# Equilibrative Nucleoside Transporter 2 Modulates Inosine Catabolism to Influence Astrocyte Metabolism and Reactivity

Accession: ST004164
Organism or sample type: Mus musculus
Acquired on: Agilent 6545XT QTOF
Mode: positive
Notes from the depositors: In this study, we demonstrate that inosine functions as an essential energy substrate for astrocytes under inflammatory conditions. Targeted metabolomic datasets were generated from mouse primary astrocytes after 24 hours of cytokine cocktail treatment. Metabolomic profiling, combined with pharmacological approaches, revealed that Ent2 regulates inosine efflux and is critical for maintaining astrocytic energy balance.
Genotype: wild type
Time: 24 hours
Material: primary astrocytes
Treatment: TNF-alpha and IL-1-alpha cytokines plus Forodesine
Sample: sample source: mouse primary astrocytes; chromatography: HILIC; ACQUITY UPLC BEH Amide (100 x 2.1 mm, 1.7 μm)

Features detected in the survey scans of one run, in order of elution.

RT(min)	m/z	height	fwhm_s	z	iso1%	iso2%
4.28	198.196	1.5e3	59	-	-	-
4.28	172.181	8.4e2	68	-	-	-
4.28	276.000	6.3e2	6	-	-	-
4.28	227.186	6.2e2	34	-	-	-
4.28	210.196	3.3e2	8	-	-	-
4.28	268.877	2.8e2	2	-	-	-
4.29	95.060	4.7e2	15	-	-	-
4.29	130.050	4.3e2	13	-	-	-
4.29	75.092	3.8e2	4	-	-	-
4.29	300.811	2.7e2	4	-	-	-
4.30	370.752	3.5e2	13	-	-	-
4.31	322.106	4.7e2	3	-	-	-
4.31	165.054	3.8e2	10	-	-	-
4.31	176.037	2.7e2	3	-	-	-
4.32	109.076	3.4e2	4	-	-	-
4.32	422.748	3.3e2	7	-	-	-
4.33	236.174	4.9e2	11	-	-	-
4.33	438.722	3.0e2	7	-	-	-
4.34	354.778	7.9e2	15	-	-	-
4.34	476.715	3.3e2	6	-	-	-
4.35	405.208	1.2e3	5	-	-	-
4.35	588.188	6.8e2	6	-	-	-
4.35	253.201	4.9e2	14	-	-	-
4.36	436.724	6.4e2	14	-	-	-
4.36	314.786	4.7e2	19	-	-	-
4.36	222.112	3.5e2	10	-	-	-
4.37	298.813	1.0e3	30	-	-	-
4.40	186.196	3.6e2	26	-	-	-
4.40	125.071	3.3e2	10	-	-	-
4.40	82.998	3.2e2	9	-	-	-
4.40	121.064	3.1e2	3	-	-	-
4.41	381.079	1.2e3	5	-	-	-
4.42	113.115	8.4e2	56	-	-	-
4.43	365.104	3.4e2	3	-	-	-
4.45	429.239	3.2e2	8	-	-	-
4.46	463.316	3.7e2	6	-	-	-
4.46	200.094	3.6e2	6	-	-	-
4.46	499.010	7.9e2	3	-	-	-
4.46	348.067	6.5e2	3	-	-	-
4.46	483.036	6.5e2	3	-	-	-
4.46	290.133	5.8e2	2	-	-	-
4.46	392.057	4.5e2	2	-	-	-
4.46	520.991	4.2e2	2	-	-	-
4.47	219.025	5.1e2	2	-	-	-
4.47	294.057	3.6e2	2	-	-	-
4.48	215.138	8.5e2	7	-	-	-
4.48	292.041	4.4e2	3	-	-	-
4.48	437.302	3.5e2	9	-	-	-
4.49	262.128	1.4e3	4	-	-	-
4.49	496.995	6.5e2	3	-	-	-
4.49	481.021	6.2e2	4	-	-	-
4.49	99.044	3.8e2	8	-	-	-
4.49	518.976	3.3e2	3	-	-	-
4.49	536.963	3.1e2	2	-	-	-
4.49	201.123	2.9e2	6	-	-	-
4.50	534.950	4.6e2	3	-	-	-
4.51	229.979	8.4e2	4	-	-	-
4.51	414.987	6.8e2	4	-	-	-
4.51	263.925	4.9e2	4	-	-	-
4.52	430.962	1.4e3	3	-	-	-
4.52	207.997	1.1e3	3	-	-	-
4.52	446.935	1.0e3	3	-	-	-
4.52	468.917	9.4e2	4	-	-	-
4.52	296.116	8.0e2	5	-	-	-
4.52	259.112	5.3e2	6	-	-	-
4.52	113.023	5.1e2	3	-	-	-
4.52	653.925	4.4e2	2	-	-	-
4.52	484.891	4.2e2	3	-	-	-
4.52	192.025	4.0e2	2	-	-	-
4.52	247.952	3.7e2	2	-	-	-
4.52	57.034	3.6e2	4	-	-	-
4.52	95.060	3.3e2	5	-	-	-
4.52	470.915	2.6e2	2	-	-	-
4.53	241.129	1.1e3	4	-	-	-
4.53	452.944	6.4e2	3	-	-	-
4.53	637.950	5.2e2	2	-	-	-
4.54	112.099	7.2e2	9	-	-	-
4.56	79.054	3.7e2	4	-	-	-
4.56	123.054	3.3e2	4	-	-	-
4.56	210.196	3.1e2	8	-	-	-
4.57	298.812	5.7e2	3	-	-	-
4.58	82.065	9.3e2	65	-	-	-
4.58	96.080	8.6e2	74	-	-	-
4.58	162.899	4.0e2	3	-	-	-
4.58	282.838	3.1e2	2	-	-	-
4.59	354.778	4.9e2	2	-	-	-
4.60	109.076	4.0e2	7	-	-	-
4.62	347.084	9.8e2	3	-	-	-
4.62	74.024	6.2e2	3	-	-	-
4.63	209.956	8.2e2	3	-	-	-
4.63	215.964	7.0e2	4	-	-	-
4.63	440.887	5.1e2	3	-	-	-
4.63	402.930	4.6e2	2	-	-	-
4.63	249.910	4.1e2	2	-	-	-
4.63	88.039	4.1e2	4	-	-	-
4.63	386.956	3.9e2	2	-	-	-
4.63	233.937	2.4e2	2	-	-	-
4.64	136.062	2.9e2	5	-	-	-
4.66	100.075	4.7e2	22	-	-	-
4.66	303.024	3.1e2	3	-	-	-
4.68	162.076	6.2e2	3	-	-	-
4.68	83.050	3.5e2	7	-	-	-
4.68	111.079	3.4e2	15	-	-	-
4.69	116.070	1.5e3	3	-	-	-
4.69	83.060	1.1e3	64	-	-	-
4.69	181.109	9.7e2	5	-	-	-
4.69	245.113	8.6e2	3	-	-	-
4.69	70.065	7.0e2	65	-	-	-
4.69	198.086	5.3e2	4	-	-	-
4.69	95.060	4.9e2	10	-	-	-
4.69	56.049	2.9e2	4	-	-	-
4.70	210.086	9.1e2	4	-	-	-
4.70	437.301	2.8e2	8	-	-	-
4.71	125.071	3.7e2	28	-	-	-
4.73	153.138	5.0e2	76	-	-	-
4.73	404.776	4.3e2	5	-	-	-
4.73	90.110	4.0e2	4	-	-	-
4.73	159.149	3.7e2	8	-	-	-
4.73	314.786	3.2e2	21	-	-	-
4.74	186.197	3.5e2	17	-	-	-
4.75	82.998	3.8e2	39	-	-	-
4.75	121.101	3.2e2	10	-	-	-
4.76	156.102	1.2e3	4	-	-	-
4.76	178.873	1.1e3	24	-	-	-
4.76	95.086	4.7e2	18	-	-	-
4.77	298.813	7.8e2	23	-	-	-
4.77	420.750	5.8e2	21	-	-	-
4.78	120.065	5.5e2	3	-	-	-
4.79	128.126	6.7e2	67	-	-	-
4.79	354.778	5.8e2	22	-	-	-
4.79	249.108	5.6e2	3	-	-	-
4.80	130.050	3.0e2	4	-	-	-
4.81	90.110	3.2e2	3	-	-	-
4.81	308.091	9.0e2	3	-	-	-
4.81	108.080	3.2e2	4	-	-	-
4.82	346.046	7.2e2	3	-	-	-
4.82	463.958	4.4e2	2	-	-	-
4.82	165.054	3.5e2	33	-	-	-
4.84	55.054	5.5e2	62	-	-	-
4.84	213.207	3.0e2	8	-	-	-
4.85	100.112	7.9e2	5	-	-	-
4.85	196.856	4.3e2	3	-	-	-
4.85	138.066	6.2e2	51	-	-	-
4.85	115.076	3.1e2	3	-	-	-
4.87	404.776	4.1e2	12	-	-	-
4.88	144.927	9.0e2	23	-	-	-
4.88	82.914	5.3e2	83	-	-	-
4.90	436.724	4.2e2	19	-	-	-
4.92	121.101	3.4e2	7	-	-	-
4.93	560.077	4.6e2	2	-	-	-
4.93	210.196	3.2e2	5	-	-	-
4.94	471.101	3.5e2	2	-	-	-
4.95	225.131	5.6e2	81	-	-	-
4.95	130.159	4.4e2	30	-	-	-
4.95	322.830	3.7e2	19	-	-	-
4.95	213.207	3.1e2	6	-	-	-
4.96	282.838	6.9e2	22	-	-	-
4.96	127.074	2.4e2	4	-	-	-
4.97	338.805	5.8e2	21	-	-	-
4.97	162.899	5.4e2	25	-	-	-
4.97	109.076	4.0e2	32	-	-	-
4.99	246.181	5.1e2	5	-	-	-
4.99	75.092	4.6e2	31	-	-	-
4.99	95.060	2.9e2	3	-	-	-
5.00	147.169	8.2e2	22	-	-	-
5.00	159.168	1.1e3	37	-	-	-
5.00	386.024	8.7e2	3	-	-	-
5.00	426.047	8.3e2	3	-	-	-
5.00	468.094	7.9e2	4	-	-	-
5.00	370.051	6.1e2	3	-	-	-
5.00	408.007	5.0e2	2	-	-	-
5.00	423.981	4.1e2	2	-	-	-
5.01	79.054	3.6e2	13	-	-	-
5.01	445.962	3.4e2	2	-	-	-
5.02	110.096	1.3e3	64	-	-	-
5.02	125.107	1.1e3	63	-	-	-
5.02	119.035	6.0e2	4	-	-	-
5.02	140.126	4.0e2	23	-	-	-
5.02	123.055	3.1e2	6	-	-	-
5.03	152.070	2.9e2	7	-	-	-
5.05	222.112	5.8e2	73	-	-	-
5.05	90.110	4.5e2	24	-	-	-
5.05	157.169	2.7e2	2	-	-	-
5.06	261.174	1.1e3	18	-	-	-
5.06	73.085	1.1e3	55	-	-	-
5.07	322.259	1.2e3	26	-	-	-
5.07	705.980	5.0e2	2	-	-	-
5.07	168.065	2.6e2	3	-	-	-
5.08	683.997	1.1e3	3	-	-	-
5.08	652.050	3.2e2	2	-	-	-
5.08	95.060	3.0e2	4	-	-	-
5.09	630.068	1.5e3	3	-	-	-
5.09	668.023	1.3e3	4	-	-	-
5.09	186.075	7.1e2	4	-	-	-
5.09	138.055	6.5e2	4	-	-	-
5.09	122.081	4.7e2	9	-	-	-
5.09	111.080	4.3e2	7	-	-	-
5.09	429.239	4.0e2	25	-	-	-
5.09	144.065	4.0e2	2	-	-	-
5.09	442.964	3.5e2	2	-	-	-
